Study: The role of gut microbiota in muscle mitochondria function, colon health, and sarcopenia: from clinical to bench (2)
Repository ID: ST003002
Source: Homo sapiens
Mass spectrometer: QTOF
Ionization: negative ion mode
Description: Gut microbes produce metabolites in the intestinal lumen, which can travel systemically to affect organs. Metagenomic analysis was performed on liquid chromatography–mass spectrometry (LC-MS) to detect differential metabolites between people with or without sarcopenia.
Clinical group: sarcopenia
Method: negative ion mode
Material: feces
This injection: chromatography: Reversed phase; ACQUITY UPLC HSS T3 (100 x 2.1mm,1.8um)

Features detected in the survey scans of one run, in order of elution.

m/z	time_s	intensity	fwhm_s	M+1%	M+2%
257.139	268	3.3e2	6	-	-
289.191	269	5.2e2	6	-	-
447.205	269	5.1e2	2	-	-
317.144	269	4.5e2	3	-	-
122.894	269	4.2e2	16	-	-
220.115	269	8.8e2	2	-	-
380.134	269	3.9e2	6	-	-
127.871	269	2.7e2	4	-	-
177.845	269	2.7e2	4	-	-
121.029	270	1.0e3	3	-	-
273.170	270	8.0e2	5	-	-
983.989	270	2.8e2	3	-	-
170.884	270	2.7e2	2	-	-
359.114	271	5.9e2	3	-	-
475.232	271	4.9e2	7	-	-
168.887	271	3.3e2	14	-	-
136.077	271	1.3e3	3	-	-
312.145	271	6.1e2	5	-	-
486.233	271	6.0e2	4	-	-
201.802	271	5.8e2	61	-	-
361.222	271	4.9e2	3	-	-
530.251	271	4.7e2	5	-	-
217.850	271	3.4e2	7	-	-
241.107	271	3.0e2	4	-	-
243.898	271	2.9e2	5	-	-
209.949	272	8.0e2	16	-	-
438.117	272	3.6e2	2	-	-
523.221	272	7.8e2	5	-	-
201.834	272	5.1e2	37	-	-
357.112	272	4.8e2	3	-	-
243.124	273	6.6e2	9	-	-
197.903	273	3.7e2	15	-	-
115.077	273	3.1e2	3	-	-
235.101	273	4.7e2	3	-	-
283.967	273	4.4e2	8	-	-
195.933	273	3.8e2	7	-	-
141.017	274	3.4e2	7	-	-
345.135	274	5.0e2	2	-	-
347.160	274	4.7e2	4	-	-
494.287	274	3.7e2	2	-	-
127.871	274	2.8e2	3	-	-
143.071	275	1.1e3	3	-	-
187.861	275	3.3e2	13	-	-
391.107	275	3.2e2	3	-	-
455.976	275	8.4e2	4	-	-
420.001	275	6.1e2	3	-	-
289.111	275	4.4e2	4	-	-
485.219	275	4.0e2	3	-	-
418.003	276	1.1e3	4	-	-
453.980	276	8.6e2	5	-	-
315.133	276	3.7e2	2	-	-
415.139	276	3.4e2	2	-	-
231.052	276	3.0e2	4	-	-
514.892	276	2.8e2	9	-	-
297.883	276	1.1e3	4	-	-
259.182	276	9.7e2	6	-	-
254.994	276	6.2e2	3	-	-
166.088	276	4.3e2	5	-	-
307.166	276	4.0e2	2	-	-
201.113	276	3.4e2	14	-	-
303.171	276	3.1e2	3	-	-
268.990	276	2.8e2	2	-	-
220.022	277	1.3e3	3	-	-
295.886	277	1.2e3	3	-	-
341.117	277	1.1e3	3	-	-
275.128	277	9.5e2	4	-	-
380.145	277	8.4e2	3	-	-
369.064	277	8.3e2	3	-	-
193.004	277	6.3e2	4	-	-
372.040	277	6.1e2	2	-	-
257.139	277	5.9e2	4	-	-
229.144	277	5.5e2	84	-	-
445.096	277	4.9e2	2	-	-
277.920	277	4.4e2	3	-	-
298.983	277	3.4e2	2	-	-
259.153	277	3.2e2	4	-	-
217.048	277	9.8e2	5	-	-
296.008	277	7.7e2	4	-	-
129.056	277	5.4e2	2	-	-
439.138	277	5.0e2	5	-	-
179.071	277	3.3e2	2	-	-
1036.992	277	3.0e2	8	-	-
327.217	277	2.6e2	2	-	-
322.184	278	9.4e2	6	-	-
275.176	278	3.4e2	7	-	-
401.174	278	2.6e2	2	-	-
412.171	278	1.0e3	6	-	-
361.222	278	6.0e2	3	-	-
491.228	278	5.1e2	5	-	-
345.227	279	9.0e2	30	-	-
500.239	279	4.0e2	2	-	-
530.251	279	3.1e2	2	-	-
422.136	279	8.9e2	5	-	-
379.187	279	3.6e2	16	-	-
424.134	279	3.4e2	3	-	-
291.171	279	2.7e2	4	-	-
177.845	279	2.6e2	4	-	-
367.186	280	9.0e2	3	-	-
345.134	280	5.4e2	2	-	-
255.115	280	4.7e2	2	-	-
